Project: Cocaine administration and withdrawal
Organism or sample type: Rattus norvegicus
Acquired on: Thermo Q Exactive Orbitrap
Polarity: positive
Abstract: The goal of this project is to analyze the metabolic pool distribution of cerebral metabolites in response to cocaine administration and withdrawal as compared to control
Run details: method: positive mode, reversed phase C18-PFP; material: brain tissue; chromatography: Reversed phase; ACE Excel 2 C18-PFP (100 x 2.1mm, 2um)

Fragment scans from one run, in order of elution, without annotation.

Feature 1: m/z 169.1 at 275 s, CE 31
109.1 5
123.2 11
136.9 100
141.1 29
150.1 62
151.1 85
152.1 5

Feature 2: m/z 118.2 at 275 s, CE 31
72.1 100

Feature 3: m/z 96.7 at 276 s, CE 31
55.1 79
67.2 11
69.2 100
79.1 67

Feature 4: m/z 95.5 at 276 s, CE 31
63.1 9
67.2 76
68.0 100
79.8 14

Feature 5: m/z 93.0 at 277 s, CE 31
57.2 13
61.2 7
75.1 100
77.1 4

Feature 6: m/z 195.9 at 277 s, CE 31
151.1 7
163.9 100
177.1 6
178.1 5

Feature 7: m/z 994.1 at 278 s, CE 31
738.2 20
761.4 20
797.4 26
877.6 36
915.1 36
918.6 23
921.6 33
927.6 22
945.7 23
947.7 21
949.1 35
949.7 20
952.5 38
958.9 28
962.2 19
964.5 80
971.2 37
974.4 27
975.7 66
976.5 100
977.6 67
983.2 19

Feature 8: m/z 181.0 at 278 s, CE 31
133.2 63
134.1 100
135.1 20
149.0 32
162.0 5
163.1 12

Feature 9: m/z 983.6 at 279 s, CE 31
506.3 23
658.0 24
765.0 29
801.6 34
814.9 23
825.2 23
847.9 22
852.8 24
854.1 33
855.1 30
870.7 30
898.8 32
925.1 33
937.0 23
938.6 91
948.6 46
952.3 29
954.3 45
955.4 47
964.0 83
965.5 85
966.7 100

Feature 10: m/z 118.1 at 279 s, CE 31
72.1 100

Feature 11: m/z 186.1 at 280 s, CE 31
110.1 97
111.1 10
123.1 9
125.2 6
126.2 10
138.0 5
139.1 20
140.3 11
141.1 6
143.1 9
149.2 13
151.1 5
153.1 15
153.9 10
157.0 20
158.1 11
159.2 5
167.1 100
168.1 32
169.1 49
170.1 10

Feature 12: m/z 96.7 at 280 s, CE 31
55.1 86
67.2 5
69.2 100
79.1 74

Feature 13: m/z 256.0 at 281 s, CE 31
239.1 100

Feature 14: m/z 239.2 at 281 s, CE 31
133.2 21
147.1 100
148.2 6
175.2 94
176.2 6
188.1 6
221.1 18

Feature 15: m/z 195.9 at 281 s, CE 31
149.1 5
151.0 16
163.3 22
164.0 100
177.1 12
178.1 8

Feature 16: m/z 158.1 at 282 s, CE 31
102.1 100
103.2 4
116.2 7

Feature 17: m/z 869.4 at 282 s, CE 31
604.1 16
611.1 18
633.4 16
636.3 32
688.6 24
703.3 21
721.6 23
740.5 23
752.8 52
754.4 23
769.0 22
780.6 20
782.7 22
809.7 39
812.6 16
823.8 35
837.4 26
838.4 47
848.5 18
850.4 25
851.7 24
859.5 100

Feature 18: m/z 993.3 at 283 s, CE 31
591.2 29
645.4 37
733.5 33
743.4 34
751.3 30
831.7 32
861.3 37
870.2 43
871.0 28
878.4 46
886.5 28
920.5 38
934.3 31
944.9 28
957.3 56
960.1 57
963.4 42
973.7 40
974.6 50
975.5 100
976.6 54
977.5 55

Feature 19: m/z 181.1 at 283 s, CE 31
133.2 61
134.1 100
135.1 25
149.0 27
162.0 5
163.1 8

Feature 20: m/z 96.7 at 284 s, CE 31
55.2 85
56.4 5
67.2 13
69.1 100
79.2 98
97.1 4

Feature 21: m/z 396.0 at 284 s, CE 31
153.0 100
166.1 8
261.0 10
264.3 18
265.0 34
273.1 8
333.0 8
335.2 9
336.2 8
337.1 9
349.2 17
350.2 18
351.0 11
353.0 9
363.2 16
364.1 8
364.9 10
367.2 27
376.9 36
378.1 19
379.3 15
396.3 8

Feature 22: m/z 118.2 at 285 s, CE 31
72.1 100

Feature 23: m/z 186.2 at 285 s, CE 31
109.2 7
110.2 90
111.1 7
123.2 11
125.1 6
126.1 11
138.1 5
139.1 18
140.1 13
141.1 9
143.1 10
149.2 13
153.1 22
154.0 13
155.1 11
157.1 17
158.1 7
159.1 8
167.1 100
168.2 38
169.1 45
170.1 7

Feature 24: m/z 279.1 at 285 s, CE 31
201.1 100
202.1 11
279.1 8

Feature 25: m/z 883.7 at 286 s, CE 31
398.4 33
448.7 31
637.2 22
644.1 27
734.6 37
769.4 27
776.6 38
796.0 30
815.9 22
816.6 25
817.9 38
823.4 41
829.4 37
840.3 43
841.0 23
850.2 28
852.5 76
853.9 24
864.8 100
865.5 94
866.5 95
877.1 23

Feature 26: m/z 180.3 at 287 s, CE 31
132.1 4
133.1 67
134.1 100
135.1 19
162.0 5
163.1 9

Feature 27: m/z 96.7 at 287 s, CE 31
55.0 89
67.2 11
69.0 71
77.9 5
79.1 100
97.1 8

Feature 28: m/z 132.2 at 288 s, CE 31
86.1 100

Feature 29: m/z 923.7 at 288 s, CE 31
496.3 20
569.2 26
578.4 24
678.5 21
684.1 24
693.9 21
719.7 22
809.2 28
834.1 20
843.8 40
846.4 88
847.9 36
873.4 58
877.7 23
878.5 23
901.7 63
904.3 41
905.0 25
905.7 100
906.9 18
907.7 21
914.2 61

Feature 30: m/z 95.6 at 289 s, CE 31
67.2 100
68.2 20
76.8 23
81.1 14

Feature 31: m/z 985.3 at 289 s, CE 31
642.9 31
732.6 28
750.3 25
773.2 29
802.1 23
811.4 38
828.9 26
838.6 39
928.2 24
937.9 72
939.0 24
940.5 26
948.1 26
953.9 56
957.5 25
960.4 24
966.3 100
967.3 50
968.4 65
970.7 32
972.8 33
974.6 67

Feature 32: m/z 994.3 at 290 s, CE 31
455.2 18
620.3 22
628.3 16
795.6 22
820.7 17
877.5 27
885.2 16
890.5 19
894.3 19
899.0 19
917.7 44
933.4 22
947.1 20
951.7 58
952.7 15
957.6 21
958.7 20
964.7 100
974.6 32
975.7 22
976.4 58
978.5 22

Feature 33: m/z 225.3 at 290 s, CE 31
83.2 4
100.1 100
101.1 5
143.1 8

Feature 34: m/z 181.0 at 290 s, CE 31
133.2 60
134.1 100
135.1 22
149.1 8
162.0 4
163.1 6

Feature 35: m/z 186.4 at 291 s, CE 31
57.1 29
71.1 38
85.1 27
110.2 9
111.1 8
113.0 4
123.2 17
126.1 9
139.0 6
140.1 11
141.0 7
143.1 10
151.1 10
154.0 10
155.1 12
157.1 6
158.1 6
159.2 7
167.2 15
168.1 29
169.0 100
170.1 13

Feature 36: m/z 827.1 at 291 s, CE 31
703.2 34
708.6 32
740.1 20
767.4 16
774.8 39
775.7 25
776.6 15
779.2 32
780.6 27
782.2 49
787.1 23
789.2 63
795.8 19
798.7 21
799.6 96
802.7 41
803.5 17
805.4 21
807.4 30
808.0 43
809.3 40
812.5 100

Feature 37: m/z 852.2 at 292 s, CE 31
455.7 17
672.4 25
734.4 14
753.3 41
770.3 41
778.9 12
787.0 24
789.7 19
797.0 18
805.4 45
806.5 14
812.6 17
818.2 20
822.7 30
823.6 27
825.7 19
826.4 11
827.3 27
832.8 20
835.9 100
839.1 47
841.6 17

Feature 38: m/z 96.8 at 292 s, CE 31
55.1 71
67.2 10
69.2 100
79.1 56

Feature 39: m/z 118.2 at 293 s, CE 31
72.1 100

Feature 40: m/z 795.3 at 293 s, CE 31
405.5 24
420.3 28
549.6 23
611.9 23
619.6 23
621.7 27
668.9 34
706.9 22
714.8 27
725.2 46
726.5 39
728.9 38
752.4 27
755.4 61
756.3 23
767.4 29
776.4 63
777.2 100
778.0 39
778.7 35
784.1 24
785.9 58

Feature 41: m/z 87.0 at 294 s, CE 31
55.2 8
69.1 100

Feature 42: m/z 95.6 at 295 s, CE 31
67.1 100
68.2 64

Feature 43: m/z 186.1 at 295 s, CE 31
109.5 4
110.1 54
111.1 8
113.1 4
123.1 5
125.0 6
126.1 9
139.1 15
140.1 6
143.1 9
149.2 11
153.1 22
154.2 8
157.1 16
158.3 4
159.1 6
167.1 100
168.2 30
169.2 27
170.0 5

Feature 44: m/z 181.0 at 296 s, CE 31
132.2 4
133.2 64
134.1 100
135.1 22
148.9 11
162.0 6
163.1 9

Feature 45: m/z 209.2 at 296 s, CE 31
194.1 100
195.2 12
209.2 67

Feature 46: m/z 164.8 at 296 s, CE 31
132.1 16
133.1 100
134.0 5

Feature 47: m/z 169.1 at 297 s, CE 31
123.2 6
136.1 7
137.0 100
141.1 15
150.2 31
151.1 41

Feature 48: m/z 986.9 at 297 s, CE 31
393.5 36
761.4 22
762.5 25
805.9 37
844.0 24
901.9 53
906.2 27
917.3 24
919.4 50
921.8 76
923.6 28
935.6 100
939.9 27
950.7 23
954.5 27
958.8 30
968.7 99
970.3 35
972.0 72
974.1 25
975.7 32
977.6 22

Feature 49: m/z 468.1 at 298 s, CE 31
323.2 26
325.2 28
326.2 29
391.6 22
393.4 100
404.8 28
407.2 29
421.0 49
422.2 43
423.5 69
424.5 31
431.3 26
435.3 99
436.4 43
437.0 32
438.3 23
439.4 23
449.2 96
450.2 69
450.9 32
458.1 28
458.8 90

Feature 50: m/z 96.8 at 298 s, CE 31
55.2 100
67.0 12
68.6 13
69.2 51
79.2 72

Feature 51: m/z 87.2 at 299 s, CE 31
55.2 34
57.1 6
69.1 100

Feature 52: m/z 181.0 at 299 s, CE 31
133.1 62
134.1 100
135.1 22
149.0 7
162.0 6
163.1 8

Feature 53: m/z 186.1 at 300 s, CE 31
110.1 43
111.1 6
123.1 7
125.2 5
126.1 6
130.2 6
139.1 10
140.2 6
143.1 8
144.2 6
149.1 13
151.2 5
153.1 22
154.0 15
157.0 14
167.1 100
168.2 23
169.0 30

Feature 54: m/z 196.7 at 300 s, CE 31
95.2 5
109.2 6
123.0 12
136.3 6
137.1 15
138.4 5
141.1 6
150.0 11
151.2 39
152.1 8
153.1 12
154.1 16
155.1 7
161.1 10
164.0 100
165.1 25
167.1 22
168.1 48
169.1 14
178.0 36
179.2 98
182.2 6

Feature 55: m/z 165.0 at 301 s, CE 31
132.1 11
133.0 100

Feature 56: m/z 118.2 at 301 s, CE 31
72.1 100

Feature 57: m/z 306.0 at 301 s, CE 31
145.1 10
216.4 6
245.2 5
247.1 5
259.1 19
261.1 8
263.1 5
269.2 5
271.3 5
273.0 19
274.2 6
275.1 10
277.0 10
278.2 5
279.1 5
287.1 26
288.2 21
289.0 100

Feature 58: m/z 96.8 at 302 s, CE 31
55.2 85
67.0 4
69.2 94
79.1 100
81.3 7

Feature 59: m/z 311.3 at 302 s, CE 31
166.8 12
177.2 13
205.3 12
223.3 7
237.1 9
251.3 11
255.3 11
264.2 11
265.1 12
266.8 23
268.0 9
275.1 16
278.9 44
280.9 13
282.2 10
292.2 20
293.2 100
294.2 31
295.1 10
296.2 7
297.0 8
311.4 62

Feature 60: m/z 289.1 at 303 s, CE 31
118.1 12
144.2 9
145.1 6
243.1 4
257.1 4
270.3 100
271.2 27

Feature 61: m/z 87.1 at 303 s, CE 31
55.1 83
57.2 10
69.1 100

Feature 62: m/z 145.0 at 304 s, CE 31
73.1 16
84.4 30
85.2 82
86.1 9
88.1 5
98.2 45
99.1 30
100.1 19
101.0 31
102.0 15
103.0 7
112.1 5
116.1 23
117.1 16
118.1 9
126.1 36
127.1 100
130.2 7

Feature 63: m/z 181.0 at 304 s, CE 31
132.3 6
133.2 62
134.1 100
135.1 20
149.0 4
162.0 5
163.1 6
